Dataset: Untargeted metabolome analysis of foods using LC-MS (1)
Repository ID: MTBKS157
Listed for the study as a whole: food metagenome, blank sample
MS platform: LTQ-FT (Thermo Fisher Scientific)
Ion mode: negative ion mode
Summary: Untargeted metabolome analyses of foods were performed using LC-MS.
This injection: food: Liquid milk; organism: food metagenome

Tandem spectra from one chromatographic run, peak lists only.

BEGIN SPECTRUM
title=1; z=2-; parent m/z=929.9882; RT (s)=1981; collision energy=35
908.384 = 100
899.446 = 29
900.325 = 18
909.306 = 14
912.389 = 10
913.370 = 9
886.846 = 7
788.595 = 5
1141.668 = 4
890.711 = 4
1071.605 = 3
END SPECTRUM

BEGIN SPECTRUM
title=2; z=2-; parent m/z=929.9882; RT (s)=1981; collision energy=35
908.352 = 100
909.255 = 31
899.458 = 22
900.231 = 15
913.359 = 11
912.410 = 6
885.880 = 6
1270.659 = 6
890.793 = 6
887.386 = 5
1141.610 = 5
921.305 = 5
886.523 = 4
699.758 = 3
788.512 = 3
END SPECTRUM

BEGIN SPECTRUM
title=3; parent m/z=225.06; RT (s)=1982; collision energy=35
179.003 = 100
207.023 = 20
END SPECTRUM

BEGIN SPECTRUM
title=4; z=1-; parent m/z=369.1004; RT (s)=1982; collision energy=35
323.178 = 100
351.044 = 4
END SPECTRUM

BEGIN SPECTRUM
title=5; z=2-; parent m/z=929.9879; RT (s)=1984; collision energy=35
908.344 = 100
899.463 = 27
912.731 = 13
909.301 = 13
900.240 = 12
886.449 = 9
699.696 = 5
1141.656 = 5
913.600 = 3
890.549 = 3
887.556 = 3
1270.646 = 3
1271.740 = 3
788.419 = 3
END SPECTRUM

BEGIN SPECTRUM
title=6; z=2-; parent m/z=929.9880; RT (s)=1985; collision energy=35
908.272 = 100
899.379 = 30
900.073 = 8
909.362 = 7
885.967 = 7
913.096 = 7
912.341 = 6
1141.662 = 6
886.894 = 5
877.822 = 5
1270.651 = 4
890.442 = 4
974.634 = 3
788.569 = 3
699.713 = 3
835.278 = 3
END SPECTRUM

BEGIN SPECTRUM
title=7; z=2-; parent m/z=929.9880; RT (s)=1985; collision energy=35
908.368 = 100
909.271 = 41
900.243 = 28
899.408 = 21
912.744 = 15
921.355 = 6
913.554 = 6
886.818 = 6
1141.696 = 6
891.449 = 5
699.612 = 4
788.553 = 4
835.316 = 4
700.444 = 3
1142.762 = 3
877.607 = 3
1271.695 = 3
END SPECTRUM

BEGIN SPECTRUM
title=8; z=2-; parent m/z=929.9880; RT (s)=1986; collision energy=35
908.813 = 100
899.924 = 30
909.655 = 15
900.811 = 14
913.681 = 10
912.873 = 7
921.760 = 7
910.288 = 6
700.145 = 5
886.839 = 5
891.040 = 5
857.767 = 4
1142.661 = 3
END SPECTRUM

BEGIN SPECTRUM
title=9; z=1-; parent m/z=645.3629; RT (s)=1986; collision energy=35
603.421 = 100
628.365 = 24
435.347 = 18
389.347 = 10
585.360 = 7
627.335 = 6
599.086 = 5
587.295 = 5
610.045 = 4
244.097 = 4
516.858 = 4
616.668 = 3
399.842 = 3
END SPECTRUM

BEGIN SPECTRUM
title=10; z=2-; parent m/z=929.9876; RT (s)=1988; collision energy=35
908.769 = 100
908.090 = 83
899.432 = 44
912.683 = 20
886.283 = 14
900.256 = 13
699.893 = 8
1141.686 = 8
913.558 = 7
788.684 = 7
857.407 = 5
1071.595 = 5
1142.694 = 4
1270.681 = 4
741.696 = 4
887.214 = 4
890.796 = 4
868.346 = 4
END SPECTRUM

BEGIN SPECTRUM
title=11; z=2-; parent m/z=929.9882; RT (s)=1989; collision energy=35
908.340 = 100
909.218 = 42
899.430 = 26
900.274 = 20
912.727 = 12
699.675 = 7
921.349 = 6
890.719 = 5
886.467 = 5
887.234 = 5
1141.700 = 4
1071.503 = 4
788.559 = 4
913.621 = 3
835.370 = 3
1270.710 = 3
901.135 = 3
END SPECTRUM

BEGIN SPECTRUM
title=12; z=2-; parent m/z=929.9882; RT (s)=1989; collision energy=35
908.787 = 100
900.351 = 35
909.780 = 21
913.229 = 12
899.539 = 12
921.766 = 8
886.795 = 7
887.634 = 4
1271.713 = 4
700.672 = 4
891.790 = 3
1142.684 = 3
END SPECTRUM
